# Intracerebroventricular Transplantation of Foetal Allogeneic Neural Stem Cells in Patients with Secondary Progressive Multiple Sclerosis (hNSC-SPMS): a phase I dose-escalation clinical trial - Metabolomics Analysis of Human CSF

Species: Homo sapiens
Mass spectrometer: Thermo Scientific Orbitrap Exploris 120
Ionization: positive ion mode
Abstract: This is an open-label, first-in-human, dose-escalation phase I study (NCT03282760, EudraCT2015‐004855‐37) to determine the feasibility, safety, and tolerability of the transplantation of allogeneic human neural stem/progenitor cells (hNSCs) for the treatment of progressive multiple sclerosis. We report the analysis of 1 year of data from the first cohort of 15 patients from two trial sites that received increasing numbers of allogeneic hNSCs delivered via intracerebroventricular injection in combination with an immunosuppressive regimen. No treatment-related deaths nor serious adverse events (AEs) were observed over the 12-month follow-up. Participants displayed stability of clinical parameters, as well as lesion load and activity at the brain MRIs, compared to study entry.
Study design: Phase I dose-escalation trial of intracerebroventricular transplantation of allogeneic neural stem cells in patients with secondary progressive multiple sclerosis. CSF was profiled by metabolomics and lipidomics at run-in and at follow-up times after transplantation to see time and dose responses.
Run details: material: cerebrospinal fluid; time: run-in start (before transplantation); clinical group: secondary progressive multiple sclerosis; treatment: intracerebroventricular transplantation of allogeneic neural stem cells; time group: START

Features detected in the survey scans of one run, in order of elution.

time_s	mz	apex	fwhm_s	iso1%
190	552.1972	2.2e5	2	45
190	557.1525	1.2e5	3	34
190	905.0801	6.0e4	1	60
190	763.0840	8.6e4	2	59
191	670.4683	7.4e4	3	46
191	698.4998	4.8e4	4	44
191	614.1431	2.6e5	2	-
191	675.4235	2.3e5	3	48
191	597.1166	9.4e4	1	-
191	616.1401	8.2e4	2	-
191	408.3085	1.2e5	2	19
191	83.0605	9.9e4	1	-
191	228.1958	6.5e4	2	-
191	770.8513	1.6e5	11	-
191	838.8387	1.3e5	6	20
191	218.9197	1.0e5	12	-
191	575.1057	9.2e4	8	44
192	498.9015	7.3e5	12	8
192	571.1681	3.4e5	2	47
192	540.8897	2.9e5	11	-
192	472.9021	2.3e5	12	-
192	556.8602	9.3e4	11	-
192	363.9298	9.0e4	11	-
192	474.9400	5.5e4	11	-
192	767.1362	5.3e4	2	69
192	777.2331	4.3e4	6	-
192	880.8273	4.3e4	4	-
192	294.9389	6.3e5	12	5
192	566.8889	4.4e5	12	-
192	488.8727	1.3e5	11	-
192	744.8524	8.1e4	11	-
192	906.8263	6.3e4	5	18
192	284.9102	4.4e4	11	-
192	781.1883	2.7e5	4	71
192	649.1456	8.4e4	2	45
193	124.0870	7.0e5	1	-
193	83.0605	4.8e5	1	-
193	87.0918	1.5e5	1	-
193	163.0978	1.4e5	3	-
193	101.0712	9.7e4	1	-
193	153.1135	6.0e4	2	-
193	179.0927	5.8e4	3	-
193	166.0975	4.5e4	1	-
193	702.8640	2.7e5	12	-
193	635.0725	2.4e5	2	58
193	917.1530	1.5e5	4	71
193	676.8646	7.7e4	6	-
193	784.1666	5.2e4	1	-
194	912.1977	1.5e5	3	83
194	597.1166	8.4e4	2	53
194	642.1752	6.7e4	2	54
194	776.2328	5.8e4	6	-
194	567.8921	4.8e4	12	-
194	634.8765	2.4e5	12	13
194	663.1399	3.9e4	2	-
194	845.1130	8.5e4	2	67
194	840.1580	4.6e4	2	75
194	110.5219	4.2e4	2	-
194	521.2035	2.0e5	2	27
194	579.1058	6.4e4	3	41
194	624.8477	6.2e4	11	-
195	426.2181	2.5e5	23	19
195	709.1484	6.7e4	2	61
195	859.1648	2.1e5	2	77
195	857.1850	4.8e4	7	79
195	140.0683	1.4e5	2	-
195	248.1476	6.7e4	2	38
196	83.0605	1.3e5	2	-
196	381.2975	5.8e4	2	-
196	267.2682	4.8e4	2	-
196	567.0613	4.0e4	2	40
196	630.1746	3.6e5	2	51
196	639.1012	1.5e5	2	42
196	725.0993	1.0e5	2	65
196	479.3709	9.8e4	2	29
196	935.1637	7.0e4	2	60
196	763.0840	4.8e5	2	55
196	703.1174	3.3e5	2	50
196	657.1128	1.6e5	2	59
196	785.0659	1.5e5	2	54
196	717.0786	9.9e4	2	50
196	853.0537	5.7e4	2	63
196	114.0735	4.1e4	2	-
196	783.1674	3.6e5	2	64
196	655.1041	1.2e5	1	52
196	778.2121	8.1e4	2	71
197	718.1727	4.8e4	1	-
197	663.1403	1.8e5	1	55
197	715.1538	8.9e4	2	61
197	124.0870	3.8e5	1	-
197	113.0711	3.1e5	2	-
197	664.2861	2.6e5	2	58
197	83.0604	1.8e5	1	-
197	744.8520	6.9e4	1	-
197	676.8651	6.2e4	2	-
197	101.0711	5.8e4	1	-
197	116.1435	4.8e4	2	-
197	488.8725	8.7e4	2	-
197	556.8597	6.3e4	1	-
197	499.9048	5.8e4	2	-
197	567.8925	5.5e4	2	-
197	624.8474	5.2e4	1	-
198	845.1133	9.2e4	1	76
198	432.9181	4.5e4	1	-
198	112.0181	6.3e4	2	-
198	614.1438	4.7e5	2	-
198	769.1255	6.1e5	3	-
198	322.0778	2.4e5	3	-
199	357.0671	5.0e5	2	-
199	299.0618	4.7e5	2	-
199	429.0887	3.9e5	3	-
199	281.0515	3.0e5	2	-
199	771.1239	2.5e5	3	50
199	149.0449	2.3e5	2	-
199	652.1227	1.7e5	4	-
199	73.0465	1.3e5	3	-
199	654.2109	5.1e5	2	52
199	264.0902	4.1e5	2	-
199	298.0819	2.3e5	2	-
199	242.0738	2.2e5	2	-
199	359.0287	1.8e5	2	-
199	207.0323	3.1e5	2	-
199	226.0602	2.0e5	2	-
199	653.1908	1.9e5	2	-
199	190.0713	1.8e5	3	-
199	597.1371	1.7e5	3	-
200	167.0554	3.3e5	2	-
200	373.0807	1.9e5	2	-
200	82.0482	1.5e5	2	-
200	653.1222	1.5e5	4	-
200	243.0712	1.2e5	3	-
200	651.1222	5.8e5	3	-
200	658.1301	5.6e5	3	30
200	770.1257	4.3e5	3	-
200	691.1096	3.7e5	2	-
200	225.0430	2.2e5	2	-
200	249.0585	1.7e5	3	-
200	617.1197	5.8e5	3	-
200	614.1657	5.8e5	3	39
200	308.0257	5.1e5	3	-
200	660.2234	1.8e5	4	-
201	102.1279	2.3e5	26	-
201	80.0495	6.2e5	2	5
201	114.0735	3.6e5	3	-
201	912.1972	3.2e5	2	66
201	247.1666	2.9e5	2	-
201	520.1391	1.7e5	3	-
201	786.1665	1.5e5	1	-
201	743.1744	1.4e5	2	-
201	130.1591	1.3e5	2	-
201	730.1519	8.1e4	1	-
201	624.8476	7.9e4	8	-
201	692.8352	6.9e4	9	-
201	480.1574	6.3e4	2	-
201	488.1094	6.1e4	9	-
201	647.1660	6.0e4	2	-
201	184.9855	5.5e4	2	-
201	103.9556	5.0e4	2	-
201	775.1568	3.0e5	2	57
201	595.1374	3.0e5	4	-
201	917.1530	2.3e5	2	71
201	693.1175	1.9e5	2	58
201	669.1744	1.4e5	3	-
201	174.1277	1.0e5	2	-
201	521.1358	9.4e4	2	-
201	121.9663	8.3e4	2	-
201	807.1286	7.6e4	1	-
201	688.1624	7.3e4	1	64
201	724.1651	5.0e4	1	-
201	332.2877	5.0e4	2	-
202	702.2140	7.3e5	2	48
202	554.1762	4.6e5	2	42
202	745.1541	1.1e5	2	61
202	145.9855	8.8e4	2	-
202	853.1340	7.7e4	2	64
202	808.2226	6.7e4	1	-
202	213.1417	6.7e4	2	-
202	217.1046	6.5e4	2	-
202	88.0758	5.4e4	2	-
202	727.1427	5.0e4	1	-
202	725.1632	4.5e4	1	-
202	654.1253	4.0e4	1	-
202	98.5122	1.5e5	3	-
202	859.1291	5.6e4	2	-
202	745.1739	4.4e4	2	-
202	176.1056	4.3e4	2	-
202	719.2055	9.1e4	4	65
202	860.1296	6.6e4	1	55
202	651.1456	4.8e4	4	-
203	99.0555	5.0e5	2	-
203	113.0711	4.2e5	1	-
203	83.0605	4.0e5	1	-
203	124.0870	3.2e5	1	-
203	667.1769	2.9e5	4	55
203	163.0978	1.7e5	2	-
203	313.2738	1.1e5	2	25
203	179.0927	8.3e4	2	-
203	95.0605	5.7e4	4	-
203	153.1135	5.0e4	2	-
203	670.1747	5.0e4	4	-
203	101.0711	4.3e4	2	-
203	167.0928	4.2e4	2	-
203	140.0683	1.8e5	2	-
203	267.2683	4.1e4	3	-
203	739.6067	2.8e5	2	45
203	449.2851	1.0e5	2	29
203	386.2752	9.4e4	2	52
203	248.1476	7.7e4	3	-
203	826.5005	5.0e4	2	-
203	341.3051	5.0e5	2	23
204	140.0683	1.6e5	1	-
204	859.1644	1.7e5	2	68
204	619.0986	3.7e5	2	52
204	845.1130	3.6e5	2	81
204	223.0636	3.3e5	1	-
204	614.1431	2.0e5	1	45
204	805.1493	1.7e5	1	56
204	96.0684	6.2e4	3	-
204	356.0689	5.8e4	2	-
204	804.2272	5.2e4	1	-
204	373.0807	4.3e4	2	-
205	656.2265	1.6e5	4	52
205	806.2441	1.3e5	1	76
205	775.1567	1.3e5	2	62
205	799.1414	9.5e4	2	64
205	840.1573	8.4e4	1	-
205	841.1580	7.8e4	1	81
205	184.9855	6.0e4	20	-
205	383.2041	4.4e4	7	-
205	855.2068	1.1e5	5	-
205	701.1380	8.7e4	2	57
205	655.1330	7.8e4	4	61
205	326.8768	5.0e4	5	-
205	729.1513	4.2e4	2	-
205	99.0555	4.2e5	2	-
205	123.0792	2.1e5	2	-
205	171.1492	5.0e4	19	-
205	124.0870	4.3e5	1	7
205	87.0918	1.5e5	2	-
205	97.0762	9.3e4	2	-
205	112.0871	5.3e4	3	-
206	85.0762	5.2e5	3	-
206	113.0711	4.1e5	1	-
206	83.0605	3.0e5	1	-
206	223.0637	2.7e5	4	-
206	686.1827	2.4e5	3	62
206	128.1183	1.9e5	3	-
206	691.1381	1.9e5	4	62
206	126.1027	1.5e5	2	-
206	110.0715	1.0e5	4	-
206	111.0919	9.2e4	2	-
206	411.0938	9.0e4	22	-
206	101.0712	8.8e4	2	-
206	153.1135	6.7e4	1	-
206	474.9401	4.9e4	6	-
206	98.0714	4.1e4	3	-
206	649.1246	2.4e5	3	-
206	723.1646	5.7e4	3	-
206	770.1347	5.2e4	4	55
206	760.8226	4.9e4	7	-
206	559.0955	1.5e5	2	47
206	420.8851	1.4e5	8	-
206	554.1402	5.6e4	2	46
207	135.0029	1.1e5	18	-
207	352.8976	1.1e5	21	-
207	651.1222	9.2e4	3	40
207	521.1184	5.4e4	2	34
207	216.9227	2.5e5	21	-
207	650.1252	1.1e5	4	-
207	218.9197	8.3e4	21	-
207	723.1434	6.3e4	2	60
207	556.8601	8.4e4	9	-
207	563.1255	6.8e4	7	-
207	931.2047	6.5e4	3	89
208	698.4998	9.9e4	3	51
208	693.1174	2.7e5	3	59
208	691.3975	1.2e5	2	50
208	859.1300	8.2e4	5	55
208	112.0871	6.6e4	3	-
209	688.1619	6.4e4	3	68
209	854.1748	5.0e4	3	63
209	789.1181	4.5e4	3	67
209	696.4839	4.4e4	3	-
209	670.4684	7.4e5	3	46
209	835.1239	3.4e5	3	64
209	99.0555	2.0e5	2	-
209	631.1715	7.7e4	4	51
209	653.4413	4.7e4	3	56
209	627.2163	4.4e4	5	-
209	861.1280	4.3e4	3	-
210	857.1061	6.1e4	3	85
210	780.2102	3.9e5	2	47
210	787.1635	3.4e5	2	38
210	83.0605	2.2e5	1	-
210	745.1543	1.3e5	7	68
210	626.2160	9.9e4	4	-
210	727.1434	9.5e4	4	64
210	805.1498	8.0e4	2	-
210	101.0712	7.4e4	2	-
210	807.1475	4.3e4	2	65
210	877.1604	1.1e5	3	88
210	940.2318	5.4e4	3	84
210	685.1871	4.7e4	4	-
211	87.0918	2.0e5	2	-
211	155.1291	5.5e4	2	-
211	167.1291	4.6e4	5	-
211	878.2466	6.1e4	5	76
211	85.0762	5.5e5	1	-
211	99.0555	5.2e5	2	-
211	113.0711	4.8e5	2	-
211	123.0792	2.5e5	2	-
211	140.0819	1.7e5	2	-
211	163.0978	1.2e5	3	-
211	101.0711	9.6e4	2	-
211	110.0715	9.4e4	2	-
211	153.1135	7.8e4	5	-
211	695.1149	7.5e4	2	-
211	95.0605	6.9e4	2	-
211	122.0714	6.2e4	3	-
211	179.0927	5.6e4	3	-
211	136.0870	4.0e4	3	-
212	124.0871	4.8e5	2	6
212	83.0605	3.3e5	2	-
212	879.1665	1.2e5	6	61
212	107.0606	8.0e4	2	-
212	797.3796	7.1e4	8	63
212	883.2608	5.3e4	5	-
212	82.0526	4.6e4	3	-
212	817.1938	3.7e5	5	69
212	880.2637	1.4e5	5	80
212	925.1738	7.8e4	5	77
212	873.1594	6.1e4	4	64
212	524.1293	5.8e4	3	51
213	529.0847	1.9e5	3	39
213	881.1670	6.6e4	6	55
213	719.2094	4.3e4	2	-
213	619.1350	4.8e4	2	52
214	83.0605	2.0e5	1	-
214	871.3983	4.8e4	6	69
214	781.1889	4.8e5	3	-
214	782.1889	4.0e5	3	51
214	780.1913	3.3e5	2	-
214	807.1288	4.5e4	1	59
214	776.2327	1.1e5	4	64
214	916.1956	8.9e4	3	-
214	248.1699	4.0e4	20	-
215	124.0871	2.7e5	1	-
215	83.0605	2.0e5	1	-
215	763.1812	1.8e5	4	-
215	765.1788	5.9e4	4	-
215	87.0918	1.1e5	1	-
215	284.2948	3.9e4	2	-
215	769.1147	4.3e4	2	-
215	767.1362	5.4e5	3	68
215	783.1105	5.7e4	3	68
216	310.3105	4.3e4	2	-
216	647.1662	1.5e5	3	62
216	744.8524	9.7e4	9	-
216	404.2361	8.6e4	18	-
216	743.2604	5.9e5	4	62
216	363.9298	9.2e4	12	-
217	738.3049	8.7e4	5	59
217	718.2089	2.4e5	2	60
217	739.1381	7.4e4	2	70
217	786.1654	4.9e4	3	45
217	112.0871	5.0e4	4	-
217	85.0762	3.3e5	3	-
217	83.0605	2.2e5	1	-
217	87.0918	1.3e5	2	-
217	101.0712	8.1e4	2	-
217	140.0819	6.3e4	4	-
217	843.1337	4.9e4	3	-
217	844.1345	4.6e4	2	69
218	294.9390	6.9e5	21	-
218	703.4550	5.2e5	4	-
218	737.1592	2.9e5	4	50
218	906.8262	8.7e4	11	21
218	705.4615	6.5e4	4	-
218	110.0715	6.3e4	4	-
218	354.8947	4.0e4	10	-
218	703.8674	4.5e4	9	-
218	422.8821	4.5e4	8	-
219	667.1770	7.5e4	6	-
219	880.8269	5.8e4	7	-
219	726.5309	5.4e4	3	-
219	490.8693	4.0e4	11	-
219	472.9021	2.8e5	12	-
219	704.4584	2.4e5	4	-
219	698.4995	1.3e5	4	60
219	488.8726	1.1e5	12	-
219	732.2246	4.8e4	2	64
219	704.1933	4.3e5	2	63
219	124.0870	2.8e5	5	6
219	669.1564	2.6e5	2	62
219	99.0555	2.3e5	4	-
219	87.0918	1.5e5	2	-
219	123.0792	1.1e5	4	-
219	777.1359	9.9e4	2	49
219	769.1151	5.5e4	2	-
219	432.9181	4.1e4	8	-
